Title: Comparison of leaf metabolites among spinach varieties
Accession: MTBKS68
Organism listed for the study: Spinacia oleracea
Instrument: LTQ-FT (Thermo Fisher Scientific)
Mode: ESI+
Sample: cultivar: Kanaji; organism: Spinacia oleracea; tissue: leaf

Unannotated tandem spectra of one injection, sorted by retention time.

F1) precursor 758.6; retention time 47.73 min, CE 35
   mass/charge      Abund [%]
=============================
         239.2              4
         273.2              6
         295.6              7
         307.2              9
         343.4             17
         372.9              7
         383.1              6
         459.0              5
         469.4             32
         478.4             28
         494.1             17
         496.3             61
         497.3             11
         502.3            100
         504.2              6
         520.2             38
         575.3              4
         597.5              7
         638.8              9
         643.7              4
         673.2              9
         727.2             12

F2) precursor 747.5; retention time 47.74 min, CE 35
   mass/charge      Abund [%]
=============================
         359.5              5
         371.2              5
         405.2              5
         431.3              5
         443.3              5
         583.4              5
         585.5            100
         651.6              6
         669.3              8
         693.4             13
         711.4             17
         729.3             18

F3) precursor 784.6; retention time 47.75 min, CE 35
   mass/charge      Abund [%]
=============================
         292.1              6
         359.3             24
         387.4             47
         502.3            100
         504.5             76
         518.3             64
         520.0             12
         522.3             75
         591.7             18
         643.4             74
         675.8             12

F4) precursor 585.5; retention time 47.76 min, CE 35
   mass/charge      Abund [%]
=============================
         199.3              4
         213.2              6
         309.4              5
         323.4              4
         333.3              4
         335.2              4
         337.3              5
         355.3              4
         381.4              4
         383.4              4
         395.4              5
         409.4              6
         423.3              4
         447.4              4
         457.4              5
         461.4              9
         473.3              6
         475.4             25
         487.4              7
         489.3              6
         493.4             51
         501.4              9
         511.4             23
         515.4              8
         529.5              8
         543.3              4
         549.5              8
         567.4            100

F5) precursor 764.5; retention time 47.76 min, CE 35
   mass/charge      Abund [%]
=============================
         335.2              5
         475.3              4
         493.5              4
         567.3             16
         585.4            100
         623.3             13
         729.4              9

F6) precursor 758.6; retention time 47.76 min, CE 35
   mass/charge      Abund [%]
=============================
         219.1              5
         249.5              5
         253.3             13
         273.4             32
         299.1              5
         306.9             11
         343.4              8
         407.1             14
         419.3              9
         443.7              5
         454.3             18
         478.2             41
         494.1             20
         496.3            100
         497.3             73
         500.4             14
         502.5             34
         504.6             25
         510.5              8
         520.6             16
         575.4             31
         603.5             10
         612.2              6
         615.4              9
         617.4             14
         699.5              6
         708.2              7
         740.9             27

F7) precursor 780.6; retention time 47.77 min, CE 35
   mass/charge      Abund [%]
=============================
         259.3              6
         260.2              4
         307.2             12
         308.2             10
         309.3              4
         310.2              7
         311.1              5
         335.2             26
         336.3             22
         337.6              5
         353.3              4
         390.7              4
         409.3              4
         416.3              5
         469.2              5
         493.8              6
         494.4              5
         500.6             16
         502.4              7
         511.4              4
         512.3              7
         518.1             12
         519.3              4
         530.7              5
         567.6              8
         568.5             21
         569.4              9
         585.5             45
         586.4            100
         587.5             35
         597.3              6
         608.2              5

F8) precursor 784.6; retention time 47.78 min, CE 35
   mass/charge      Abund [%]
=============================
         289.3             32
         387.2             31
         485.9              4
         502.4            100
         504.3             31
         514.4             17
         520.4             66
         522.4             50
         592.4              8
         601.6             13
         643.2            100

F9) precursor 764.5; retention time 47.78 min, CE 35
   mass/charge      Abund [%]
=============================
         307.2              4
         335.3              5
         493.5              4
         567.5             14
         585.4            100
         623.4             11
         729.5              6

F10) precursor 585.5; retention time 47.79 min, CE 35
   mass/charge      Abund [%]
=============================
         199.3              4
         213.3              6
         255.2              5
         309.3              6
         323.3              4
         333.2              4
         335.4              6
         337.3              7
         355.4              5
         395.4              7
         405.3              4
         409.3              5
         423.4              4
         461.2              9
         473.4              7
         475.4             22
         487.3              8
         489.2              6
         493.4             51
         497.4              4
         501.4             12
         511.4             26
         515.5              8
         529.4              9
         549.3             10
         567.4            100

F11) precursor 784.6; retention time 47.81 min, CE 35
   mass/charge      Abund [%]
=============================
         319.0             32
         445.3             12
         446.4              8
         501.8              6
         502.6             53
         504.4             86
         520.3            100
         522.4             77
         611.3             20
         643.4             47

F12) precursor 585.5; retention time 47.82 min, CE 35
   mass/charge      Abund [%]
=============================
         213.3              6
         241.2              6
         269.4              5
         307.3              5
         309.2              9
         323.3              4
         333.3              5
         335.4              7
         337.4              6
         351.2              5
         369.4              4
         373.3              4
         379.4              4
         383.2              4
         387.3              4
         395.5              6
         419.4              5
         445.3              5
         447.4              5
         461.4              6
         463.3              4
         473.3              6
         475.5             27
         487.5              8
         489.4              8
         493.4             51
         501.4             12
         511.4             26
         515.4              8
         529.3              5
         531.4              7
         543.3              5
         549.4              9
         567.4            100

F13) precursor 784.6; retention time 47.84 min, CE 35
   mass/charge      Abund [%]
=============================
         319.5             36
         360.4             21
         387.3             31
         469.3              5
         502.4            100
         504.5             39
         520.1             62
         522.2             63
         534.4             18
         611.5             11
         643.4             78
         654.4             27
         657.8             25
         741.5              7

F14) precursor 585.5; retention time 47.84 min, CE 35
   mass/charge      Abund [%]
=============================
         187.2              6
         211.3              4
         213.3              5
         241.2              6
         307.2              6
         309.2              5
         335.3              6
         337.3              6
         341.4              4
         355.3              5
         369.2              4
         395.5              4
         447.2              5
         461.3              9
         473.3              5
         475.3             21
         487.5              5
         493.3             42
         501.3              9
         503.3              5
         511.3             24
         515.4              8
         529.4             10
         549.5              6
         567.4            100

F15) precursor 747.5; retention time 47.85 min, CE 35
   mass/charge      Abund [%]
=============================
         405.1             12
         493.4              5
         585.4            100
         597.6              5
         601.7              4
         651.8              5
         669.3              7
         675.3              5
         693.3             12
         711.4             21
         728.9             21
         729.6             12

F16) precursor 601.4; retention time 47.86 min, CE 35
   mass/charge      Abund [%]
=============================
         187.2              4
         207.3              6
         209.2              4
         221.2             22
         275.2              5
         286.4              4
         287.3              5
         300.2              4
         301.0              8
         375.3              4
         393.3             16
         421.3              5
         491.4             23
         509.3             40
         527.4              4
         547.4              4
         565.4             14
         583.4            100

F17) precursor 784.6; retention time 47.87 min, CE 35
   mass/charge      Abund [%]
=============================
         272.3             12
         336.3              7
         387.3             22
         502.3            100
         504.3             57
         505.0             15
         520.2             17
         522.5             48
         574.6             16
         601.6             11
         612.5              4
         643.4             43
         704.5              5
         765.4              6
         766.2              5

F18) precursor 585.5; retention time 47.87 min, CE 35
   mass/charge      Abund [%]
=============================
         213.2              5
         231.3              5
         239.2              4
         267.2              5
         281.4              4
         307.2              5
         309.3              6
         333.3              4
         335.3              4
         337.3              7
         351.2              5
         367.3              4
         381.4              5
         395.4              6
         447.2              7
         461.4              9
         473.3              6
         475.3             27
         483.3              4
         487.3             10
         489.4              4
         493.5             54
         501.4             10
         511.4             22
         515.4              5
         529.4              7
         549.5              9
         567.4            100

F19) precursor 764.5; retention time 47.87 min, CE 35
   mass/charge      Abund [%]
=============================
         307.2              4
         335.2              5
         493.4              5
         567.4             16
         585.3            100
         623.4             14
         729.2             12

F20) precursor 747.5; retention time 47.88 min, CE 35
   mass/charge      Abund [%]
=============================
         461.3              4
         469.3              5
         479.4              7
         515.5              7
         555.6              4
         567.5              4
         583.5             14
         585.5            100
         627.6              4
         669.4              8
         675.2              8
         693.4             15
         711.3             14
         729.3             35

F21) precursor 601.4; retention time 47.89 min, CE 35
   mass/charge      Abund [%]
=============================
         209.2              5
         221.1             28
         286.2              5
         375.2              7
         393.4             11
         421.4              6
         425.2              5
         491.3             25
         509.3             42
         565.4             12
         583.4            100

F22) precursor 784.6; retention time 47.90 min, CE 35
   mass/charge      Abund [%]
=============================
         386.2              6
         387.3             11
         469.1              9
         502.5             24
         504.0            100
         520.3             51
         522.6             32
         572.6              8
         601.6             20
         643.6             59
         654.6             18

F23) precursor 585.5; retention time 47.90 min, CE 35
   mass/charge      Abund [%]
=============================
         241.2              5
         309.2              5
         335.4              6
         337.4              5
         341.3              5
         461.4              8
         473.4              7
         475.4             20
         487.4              6
         493.4             49
         501.4              6
         511.4             20
         515.4              6
         529.5              6
         549.4              5
         567.5            100

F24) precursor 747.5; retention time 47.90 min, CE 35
   mass/charge      Abund [%]
=============================
         213.5              4
         307.0              4
         335.2              4
         503.4              4
         583.5              4
         585.5            100
         595.6              4
         651.3              5
         669.2              9
         693.4             10
         711.4             12
         728.8              4
         729.4             25

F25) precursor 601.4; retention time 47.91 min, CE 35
   mass/charge      Abund [%]
=============================
         207.3              4
         209.2              5
         221.2             25
         223.1              4
         287.3              7
         300.2              4
         301.3              6
         359.4              5
         375.4              5
         393.2             13
         399.3              5
         435.3              7
         491.3             22
         509.4             39
         565.4             10
         583.3            100

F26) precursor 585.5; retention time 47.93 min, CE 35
   mass/charge      Abund [%]
=============================
         185.3              4
         199.3              5
         213.3              5
         307.3              6
         309.3              5
         335.3              6
         337.2              6
         393.3              5
         395.4              5
         407.2              4
         409.3              4
         447.3              6
         449.4              5
         461.4              9
         473.3              6
         475.4             23
         483.3              6
         487.4             10
         489.3              5
         493.4             53
         501.3              7
         511.4             22
         515.4              4
         529.3             11
         549.5              8
         567.5            100

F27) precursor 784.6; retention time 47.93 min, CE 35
   mass/charge      Abund [%]
=============================
         273.3              5
         319.4              4
         393.5             30
         502.3             36
         504.1             12
         504.9             13
         520.2            100
         522.2             20
         573.5              6
         643.5             33

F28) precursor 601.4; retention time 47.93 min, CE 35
   mass/charge      Abund [%]
=============================
         203.2              6
         209.3              6
         221.2             25
         235.3              5
         286.2              5
         375.3              5
         393.3             12
         421.3              4
         491.3             26
         509.3             46
         527.4              6
         565.4             16
         583.3            100

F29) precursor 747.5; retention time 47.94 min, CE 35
   mass/charge      Abund [%]
=============================
         239.6              4
         405.2              5
         567.5              6
         583.5              7
         584.9             17
         585.6            100
         627.4              4
         651.4              9
         669.0              9
         693.3             28
         711.5             20
         729.3             45

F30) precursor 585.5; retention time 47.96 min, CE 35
   mass/charge      Abund [%]
=============================
         213.3              6
         215.2              5
         227.2              4
         231.2              5
         241.1              4
         267.4              4
         307.2              5
         309.3              6
         335.1              8
         337.5              6
         351.4              6
         369.4              4
         381.4              4
         395.4              5
         433.3              5
         443.4              6
         447.3              5
         457.3              5
         461.3              8
         473.3              4
         475.2             21
         487.3              7
         489.4              5
         493.3             54
         501.4              7
         503.3              6
         511.4             29
         515.4             11
         529.4              6
         539.4              5
         549.4             10
         567.4            100

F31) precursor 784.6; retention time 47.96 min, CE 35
   mass/charge      Abund [%]
=============================
         284.7             11
         305.1             58
         313.3             13
         365.1             21
         387.6             55
         502.2             68
         504.4            100
         520.3             38
         522.4             79
         601.7              9
         614.3             13
         643.5             57
         644.3             46
         766.7             39

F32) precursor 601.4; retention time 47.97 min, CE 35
   mass/charge      Abund [%]
=============================
         203.2              6
         207.2              5
         209.2              5
         221.3             22
         237.3              4
         286.3              6
         300.3              5
         301.4              6
         375.3              4
         377.2              5
         393.2             14
         403.3              4
         421.3              8
         425.3              5
         491.4             27
         509.4             45
         545.4              4
         565.3             11
         583.4            100

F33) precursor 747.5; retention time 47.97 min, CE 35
   mass/charge      Abund [%]
=============================
         307.4              6
         583.3              4
         585.5            100
         597.5              4
         627.4              6
         651.4              5
         669.2              6
         675.4              7
         693.4             15
         711.3             18
         729.4             39

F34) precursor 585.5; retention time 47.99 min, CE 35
   mass/charge      Abund [%]
=============================
         213.3              5
         267.3              4
         309.3              5
         313.2              4
         331.3              4
         333.3              5
         335.3              4
         337.5              7
         341.3              5
         353.2              4
         383.3              4
         387.4              4
         395.3              6
         409.5              5
         419.3              5
         435.4              4
         443.3              6
         447.3              5
         449.4              5
         461.3              7
         473.3              6
         475.3             28
         487.5             11
         489.2              5
         493.4             46
         501.5              7
         511.3             27
         515.4              5
         529.4              5
         549.5              6
         567.3            100

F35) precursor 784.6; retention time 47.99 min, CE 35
   mass/charge      Abund [%]
=============================
         311.3              7
         386.9             12
         415.3              8
         502.4            100
         504.3             56
         520.5             32
         522.4             35
         588.5              4
         590.4              8
         601.5             11
         612.5              7
         643.5             66
         741.4             10

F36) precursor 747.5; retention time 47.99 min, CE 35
   mass/charge      Abund [%]
=============================
         307.3              5
         405.2              9
         433.5              4
         567.6              8
         583.5              6
         585.4            100
         639.4              4
         651.4             10
         669.5             10
         675.2              4
         693.3              8
         711.4             28
         729.4             40

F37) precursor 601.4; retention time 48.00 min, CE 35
   mass/charge      Abund [%]
=============================
         209.3              8
         211.3              5
         221.2             35
         247.2              6
         265.2              5
         275.3              5
         287.3              7
         299.3              5
         300.6              6
         301.4              5
         313.4              4
         375.3              6
         377.2              4
         385.4              5
         393.3             18
         403.2              5
         421.5              4
         425.3              9
         445.4              4
         491.3             30
         509.2             44
         527.4              4
         565.5             13
         583.3            100

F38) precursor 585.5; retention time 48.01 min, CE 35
   mass/charge      Abund [%]
=============================
         241.2              4
         309.3              6
         335.3              5
         337.3              6
         353.3              4
         355.4              5
         369.3              5
         381.3              5
         395.4              4
         409.4              5
         423.4              4
         447.3              6
         461.3              7
         473.3              7
         475.4             24
         487.3              6
         489.4              5
         493.4             53
         501.3             10
         503.5              4
         511.4             17
         515.4              7
         529.5              6
         549.4             11
         567.4            100

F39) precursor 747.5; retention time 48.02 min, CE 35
   mass/charge      Abund [%]
=============================
         433.2              4
         479.3              5
         585.4            100
         609.4              4
         627.6              5
         651.2              6
         669.3              5
         675.4              7
         693.4             16
         711.5             21
         729.3             48

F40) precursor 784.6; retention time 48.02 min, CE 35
   mass/charge      Abund [%]
=============================
         301.4              9
         319.5              9
         387.1             31
         404.1              5
         490.4             10
         502.1             30
         504.4             26
         520.2             33
         522.1            100
         589.4             17
         601.5             12
         611.3             16
         618.5             20
         643.0             73
         643.7             10
         738.9              5
